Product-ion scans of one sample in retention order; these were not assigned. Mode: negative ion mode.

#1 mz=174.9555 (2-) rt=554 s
102.9702 / 1
116.9274 / 3
118.9652 / 20
146.9603 / 100
154.9918 / 2
174.9555 / 10

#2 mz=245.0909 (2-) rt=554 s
92.0255 / 2
107.0366 / 5
122.0236 / 7
137.0347 / 100
138.0413 / 10
150.0181 / 5
153.0518 / 41
154.0569 / 2
154.0694 / 6
178.0250 / 4
201.1482 / 6
202.1539 / 12
227.1500 / 2

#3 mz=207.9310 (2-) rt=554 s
85.6956 / 4
87.9243 / 82
88.9320 / 7
99.4895 / 4
103.9192 / 100
104.9268 / 13
105.9348 / 10
106.9425 / 7
118.9428 / 5
123.9456 / 13
145.9291 / 5
159.5762 / 4
166.0617 / 6
179.9357 / 24
185.0737 / 5

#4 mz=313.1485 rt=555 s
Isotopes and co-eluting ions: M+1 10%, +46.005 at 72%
65.9309 / 2
137.0344 / 11
153.0517 / 7
245.1606 / 100

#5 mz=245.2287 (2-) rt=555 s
50.5891 / 2
52.0708 / 2
107.0364 / 6
122.0240 / 7
137.0347 / 100
138.0408 / 8
150.0186 / 4
153.0518 / 42
154.0695 / 7
155.0751 / 3
178.0247 / 5
201.1481 / 7
202.1542 / 16
227.1501 / 4

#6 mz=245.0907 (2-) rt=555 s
92.0256 / 2
107.0363 / 4
122.0239 / 7
137.0347 / 100
138.0412 / 10
150.0189 / 5
153.0519 / 41
154.0696 / 8
178.0254 / 4
201.1484 / 7
202.1543 / 11
226.1435 / 2

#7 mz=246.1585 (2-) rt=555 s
107.0367 / 5
122.0238 / 6
123.0276 / 8
137.0348 / 80
138.0386 / 100
139.0443 / 11
150.0184 / 5
153.0515 / 35
154.0560 / 39
154.0690 / 6
155.0731 / 12
179.0292 / 6
202.1528 / 16
203.1572 / 26
228.1542 / 5

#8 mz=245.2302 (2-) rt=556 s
92.0247 / 2
107.0362 / 4
122.0233 / 7
137.0347 / 100
138.0408 / 11
138.6294 / 2
150.0192 / 4
153.0519 / 45
154.0691 / 6
155.0754 / 3
178.0252 / 5
201.1478 / 7
202.1540 / 15
227.1502 / 3

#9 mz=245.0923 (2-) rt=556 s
107.0363 / 4
122.0237 / 7
137.0348 / 100
138.0408 / 10
150.0185 / 4
153.0519 / 43
154.0695 / 7
178.0252 / 4
201.1486 / 6
202.1543 / 14
226.1440 / 3
227.1487 / 3

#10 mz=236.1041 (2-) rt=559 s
53.7200 / 1
63.1711 / 1
85.2702 / 1
107.0365 / 2
122.0235 / 1
122.0472 / 1
137.0347 / 31
150.0192 / 1
151.0497 / 3
152.0457 / 20
160.5370 / 1
178.0250 / 1
193.0978 / 5
218.0931 / 1
236.1040 / 100

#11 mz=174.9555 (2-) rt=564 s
54.6290 / 1
54.6317 / 2
116.9277 / 4
118.9652 / 19
146.9245 / 1
146.9603 / 100
154.9916 / 1
174.9555 / 10

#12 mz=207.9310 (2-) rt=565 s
75.6421 / 4
79.4204 / 4
87.9242 / 87
88.9319 / 7
103.9192 / 100
104.2205 / 4
104.9269 / 16
105.9347 / 9
106.9428 / 5
116.8935 / 4
118.9424 / 7
123.9455 / 12
125.1047 / 4
145.9296 / 5
166.0617 / 8
179.9355 / 21

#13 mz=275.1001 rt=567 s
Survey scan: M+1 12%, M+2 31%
137.0349 / 12
152.0456 / 9
196.1165 / 4
239.1227 / 100

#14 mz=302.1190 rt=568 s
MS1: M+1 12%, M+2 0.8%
61.9872 / 100
66.8940 / 1
178.1473 / 1
238.1149 / 3

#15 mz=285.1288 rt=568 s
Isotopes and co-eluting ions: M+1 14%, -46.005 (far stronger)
137.0347 / 14
152.0455 / 15
196.1180 / 7
239.1229 / 100

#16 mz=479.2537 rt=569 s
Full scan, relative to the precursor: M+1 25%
137.0347 / 14
152.0454 / 8
196.1160 / 6
216.8982 / 3
239.1229 / 100
239.1507 / 5
428.3877 / 3

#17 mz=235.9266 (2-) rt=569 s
87.9242 / 67
88.9322 / 25
90.9474 / 8
101.9398 / 25
102.9477 / 44
103.9191 / 100
104.9269 / 6
105.9349 / 6
106.9427 / 9
122.0238 / 6
137.0347 / 62
145.9299 / 40
146.9379 / 43
151.0504 / 5
152.0458 / 32
164.9310 / 6
190.9276 / 15
193.0980 / 17

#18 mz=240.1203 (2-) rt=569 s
71.0682 / 6
108.0397 / 5
122.0237 / 7
123.0271 / 5
137.0348 / 96
138.0385 / 100
147.0520 / 4
150.0186 / 3
151.0223 / 4
151.0503 / 5
152.0448 / 50
153.0497 / 63
165.0611 / 5
167.0759 / 4
193.1243 / 6
196.1166 / 8
197.1200 / 61
222.1158 / 13

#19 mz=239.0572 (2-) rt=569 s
71.0683 / 4
106.0289 / 4
107.0367 / 4
122.0237 / 6
122.0474 / 2
137.0348 / 100
146.0477 / 2
150.0189 / 3
151.0505 / 8
152.0458 / 56
164.0584 / 3
178.0249 / 3
192.1214 / 2
196.1167 / 30
221.1117 / 5

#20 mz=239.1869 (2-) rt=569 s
71.0683 / 4
106.0286 / 4
107.0367 / 4
122.0241 / 5
122.0474 / 2
137.0347 / 100
146.0482 / 3
150.0186 / 3
151.0504 / 7
152.0457 / 57
164.0586 / 4
178.0252 / 4
181.1051 / 2
192.1215 / 2
196.1167 / 32
221.1120 / 6

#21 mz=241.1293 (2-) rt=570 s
71.0683 / 1
124.0284 / 1
137.0348 / 9
138.0387 / 9
139.0398 / 14
151.0504 / 1
152.0242 / 1
152.0452 / 5
153.0490 / 5
154.0505 / 8
166.0623 / 1
180.0296 / 1
183.1116 / 1
196.1165 / 2
197.1198 / 1
198.1221 / 9
223.1165 / 1
241.1282 / 100

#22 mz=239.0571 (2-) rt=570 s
71.0682 / 5
92.0257 / 1
106.0290 / 4
107.0366 / 5
122.0235 / 6
136.0267 / 1
137.0347 / 100
146.0477 / 2
150.0188 / 3
151.0506 / 7
152.0457 / 57
159.0888 / 2
164.0583 / 3
178.0249 / 3
192.1213 / 2
196.1167 / 32
221.1124 / 5

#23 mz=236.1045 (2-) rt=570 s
68.0493 / 1
106.0286 / 1
107.0362 / 2
111.7896 / 1
122.0235 / 3
122.0474 / 1
137.0347 / 34
150.0185 / 1
151.0506 / 4
152.0457 / 20
157.0764 / 1
164.0581 / 2
165.0658 / 1
178.0248 / 2
189.1029 / 1
193.0979 / 12
218.0926 / 1
236.1040 / 100

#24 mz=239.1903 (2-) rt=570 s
71.0684 / 4
106.0286 / 4
107.0366 / 5
122.0239 / 6
122.0480 / 2
137.0348 / 100
146.0466 / 2
150.0184 / 3
151.0504 / 7
152.0458 / 60
159.0889 / 2
164.0583 / 4
178.0250 / 4
192.1218 / 2
196.1168 / 35
221.1121 / 5

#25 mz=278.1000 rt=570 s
96.8137 / 6
144.5524 / 6
153.0486 / 8
181.2530 / 5
222.7347 / 6
227.9549 / 6
234.4543 / 7
240.1263 / 100

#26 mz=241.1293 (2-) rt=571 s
71.0683 / 1
107.0373 / 1
122.0235 / 1
137.0347 / 8
138.0387 / 8
139.0397 / 13
151.0506 / 1
152.0236 / 1
152.0447 / 4
153.0491 / 5
154.0506 / 8
166.0630 / 1
180.0311 / 1
196.1167 / 1
197.1198 / 1
198.1223 / 8
223.1169 / 1
241.1282 / 100

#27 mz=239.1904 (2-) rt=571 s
71.0682 / 4
92.0253 / 2
106.0285 / 4
107.0362 / 4
122.0233 / 7
122.0474 / 2
137.0347 / 100
146.0476 / 2
150.0188 / 5
151.0505 / 7
152.0458 / 60
164.0583 / 3
178.0245 / 4
192.1220 / 3
196.1166 / 34
221.1124 / 6

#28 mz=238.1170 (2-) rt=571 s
56.8986 / 1
66.7367 / 1
107.0364 / 3
122.0237 / 3
124.7455 / 1
137.0347 / 43
150.0188 / 1
151.0506 / 3
152.0457 / 22
178.0249 / 3
195.1105 / 11
196.1163 / 3
220.1051 / 2
238.1165 / 100

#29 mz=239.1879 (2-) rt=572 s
64.0791 / 2
64.2038 / 2
71.0681 / 5
82.8054 / 2
106.0288 / 4
107.0365 / 6
122.0235 / 6
134.1840 / 3
137.0347 / 100
150.0188 / 5
151.0502 / 9
152.0457 / 59
164.0587 / 3
178.0251 / 4
196.1166 / 33
197.3647 / 2
221.1122 / 4
258.3982 / 2

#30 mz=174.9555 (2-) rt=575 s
54.6276 / 1
54.6304 / 2
116.9273 / 4
118.9652 / 22
146.9603 / 100
174.9555 / 10

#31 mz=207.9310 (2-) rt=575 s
50.0717 / 3
71.6286 / 4
77.0993 / 4
80.9138 / 3
87.9241 / 85
88.9318 / 15
101.9396 / 5
103.9192 / 100
104.9266 / 11
105.9346 / 12
106.9426 / 9
123.9453 / 9
166.0603 / 4
168.9394 / 5
179.9360 / 31
205.3930 / 5
225.0563 / 4

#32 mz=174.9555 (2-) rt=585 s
54.6293 / 2
54.6326 / 2
102.9700 / 1
116.9272 / 3
118.9652 / 20
146.9603 / 100
154.9917 / 2
174.9554 / 9

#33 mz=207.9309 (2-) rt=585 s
75.3000 / 4
81.6100 / 5
87.9242 / 86
90.9477 / 5
97.3918 / 4
103.9191 / 100
104.2244 / 5
104.9267 / 11
105.9346 / 7
106.1656 / 4
118.9429 / 6
123.9456 / 10
145.9301 / 7
163.9410 / 5
166.0605 / 8
179.9357 / 22
200.0491 / 4

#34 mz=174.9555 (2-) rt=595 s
54.6287 / 1
54.6313 / 2
116.9272 / 3
118.9652 / 20
146.9603 / 100
154.9918 / 1
174.9555 / 11

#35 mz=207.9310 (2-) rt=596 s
52.0108 / 4
62.7303 / 4
83.5332 / 4
86.5813 / 4
87.9242 / 88
88.9318 / 8
92.5324 / 4
103.9191 / 100
104.9266 / 11
105.9341 / 12
106.9421 / 8
109.4643 / 5
118.9425 / 8
123.9452 / 9
162.9330 / 5
166.0615 / 6
175.6893 / 4
179.9361 / 28

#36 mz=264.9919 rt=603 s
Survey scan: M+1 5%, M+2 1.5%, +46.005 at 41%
68.9945 / 56
96.9588 / 3
112.9845 / 100
130.9921 / 6
174.7901 / 1
194.9877 / 4
213.0009 / 1
216.9906 / 2
224.9969 / 2
264.9919 / 5

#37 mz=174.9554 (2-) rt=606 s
54.6292 / 1
54.6323 / 2
116.9275 / 5
118.9652 / 21
146.9603 / 100
154.9904 / 1
174.9557 / 9

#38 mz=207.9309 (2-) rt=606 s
57.8643 / 4
66.6280 / 4
87.9242 / 83
88.9321 / 6
96.1830 / 4
101.9405 / 5
103.9191 / 100
104.9271 / 9
105.9344 / 8
106.9425 / 5
117.9342 / 4
118.9428 / 6
123.9454 / 16
135.7548 / 4
166.0615 / 8
179.9361 / 21

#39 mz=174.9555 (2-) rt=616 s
54.6292 / 1
54.6321 / 2
116.9275 / 4
118.9652 / 20
146.9603 / 100
154.9922 / 2
174.9557 / 9

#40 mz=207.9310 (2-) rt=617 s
63.3506 / 5
68.2987 / 5
71.3754 / 5
75.4727 / 6
80.1473 / 5
80.9597 / 7
85.2382 / 4
87.9242 / 88
88.9319 / 8
94.7446 / 5
102.6770 / 6
103.9191 / 100
104.9268 / 12
105.9347 / 13
118.9422 / 5
123.9446 / 8
179.9359 / 27

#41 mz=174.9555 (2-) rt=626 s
54.6302 / 2
54.6332 / 1
116.9278 / 4
118.9653 / 21
146.9603 / 100
154.9920 / 1
174.9554 / 11

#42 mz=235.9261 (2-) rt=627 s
58.9578 / 4
87.9241 / 67
88.9320 / 30
90.9475 / 5
97.2700 / 4
101.9402 / 22
102.9475 / 40
103.9191 / 100
106.9425 / 13
107.4124 / 4
141.9231 / 4
145.9301 / 34
146.9378 / 46
164.9296 / 9
190.9270 / 13
199.5834 / 4

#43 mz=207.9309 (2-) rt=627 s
69.8067 / 5
75.4511 / 5
87.9242 / 96
88.9316 / 9
90.9476 / 5
92.9098 / 4
95.4203 / 5
103.9192 / 100
104.9266 / 12
105.9349 / 11
106.9425 / 9
116.4040 / 5
117.6704 / 5
118.9424 / 8
123.9452 / 12
166.0609 / 7
171.9007 / 5
179.9352 / 24

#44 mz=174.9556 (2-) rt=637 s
54.6303 / 2
54.6336 / 2
102.9705 / 1
116.9276 / 5
118.9652 / 22
146.9603 / 100
154.9917 / 2
174.9557 / 10

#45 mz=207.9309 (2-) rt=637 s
79.4643 / 5
87.9241 / 89
88.9319 / 5
103.9191 / 100
104.2194 / 6
104.9268 / 14
105.9347 / 13
106.9427 / 6
112.6059 / 5
114.3238 / 5
118.9421 / 6
123.9448 / 8
145.6302 / 5
145.9297 / 7
157.1182 / 5
179.9355 / 23
184.1852 / 6
215.3123 / 5

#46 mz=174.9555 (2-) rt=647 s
54.6294 / 1
54.6325 / 2
116.9276 / 3
118.9652 / 20
146.9603 / 100
154.9919 / 2
174.9555 / 10

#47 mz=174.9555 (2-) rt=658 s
54.6293 / 2
54.6321 / 2
102.9704 / 1
116.9275 / 5
118.9652 / 19
146.9602 / 100
154.9917 / 1
174.9556 / 11

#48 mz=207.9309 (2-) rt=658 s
72.4506 / 5
79.9311 / 5
83.4436 / 6
87.9241 / 90
88.9317 / 8
90.5232 / 6
90.9476 / 6
98.9493 / 5
103.9190 / 100
104.9267 / 14
105.9349 / 9
106.9422 / 7
117.4879 / 5
118.9419 / 6
123.9452 / 12
150.0489 / 5
166.4521 / 5
179.9361 / 26

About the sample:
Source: Homo sapiens
Instrument: Thermo Q Exactive HF hybrid Orbitrap
Preparation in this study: Stool homogenized in methanol with deuterated SCFA internal standards, derivatized, reversed-phase C18 (BEH, 1.7 um) LC, Q Exactive HF negative mode targeted PRM, quantified against a null-matrix standard curve.
Material: stool
Method: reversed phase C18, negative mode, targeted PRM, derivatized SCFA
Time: mid-childhood
Clinical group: no peanut allergy
Sample: chromatography: Reversed phase; Acquity BEH C18 (150 x 2mm, 1.7um)
Data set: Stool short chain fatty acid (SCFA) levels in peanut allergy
